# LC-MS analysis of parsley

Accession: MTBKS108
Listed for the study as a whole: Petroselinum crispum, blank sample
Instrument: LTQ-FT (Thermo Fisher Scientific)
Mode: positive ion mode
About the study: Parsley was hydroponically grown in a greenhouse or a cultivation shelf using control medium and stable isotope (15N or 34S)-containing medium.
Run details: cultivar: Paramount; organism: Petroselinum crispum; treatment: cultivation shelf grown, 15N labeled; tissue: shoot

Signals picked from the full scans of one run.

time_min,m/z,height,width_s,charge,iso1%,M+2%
12.77,483.0285,3.2e4,7,-,-,-
12.77,594.2612,2.2e4,12,1,20,-
12.77,667.2563,2.1e4,12,1,22,-
12.77,475.1923,1.6e4,10,-,-,-
12.81,885.2505,8.9e4,13,1,22,7
12.81,523.1675,2.8e4,11,-,-,-
12.81,504.2067,1.8e4,9,-,-,-
12.81,477.1594,1.5e4,11,-,-,-
12.85,783.2185,1.1e5,9,1,17,-
12.85,738.1536,4.6e4,9,1,36,-
12.85,513.1231,3.4e4,9,-,-,-
12.85,381.0641,1.9e4,8,-,-,-
12.85,447.1851,1.7e4,11,-,-,-
12.85,675.1767,1.7e4,6,-,-,-
12.89,706.1903,1.1e5,29,-,-,-
12.89,545.1322,7.3e4,10,-,-,-
12.89,1209.3620,1.6e4,12,-,-,-
12.92,849.2301,5.4e4,22,1,27,-
12.92,1029.2959,4.1e4,27,1,47,14
12.92,1011.2849,2.6e4,22,1,44,18
12.92,423.0910,2.2e4,27,-,-,-
12.92,525.1085,1.8e4,22,-,-,-
12.92,257.0921,1.5e4,12,-,-,-
12.95,526.1263,8.5e4,20,-,-,-
12.95,381.0861,4.8e4,29,1,11,21
12.95,666.2471,3.5e4,22,1,19,-
12.95,487.1546,3.2e4,20,1,20,-
12.95,325.1022,2.7e4,10,1,21,-
12.95,847.2957,2.6e4,20,1,26,-
12.95,360.1441,2.4e4,27,-,-,-
12.95,613.8695,1.5e4,6,-,-,-
12.98,685.2416,9.6e4,24,1,19,4
12.98,973.3281,3.9e4,14,1,39,14
12.98,307.1030,3.8e4,20,1,15,-
12.98,829.2847,3.3e4,20,1,28,-
12.98,523.1884,3.1e4,22,-,-,-
12.98,361.1350,2.3e4,18,-,-,-
12.98,271.0817,2.2e4,14,-,-,-
13.02,649.1986,5.1e4,16,1,26,7
13.02,365.1061,3.0e4,29,-,-,-
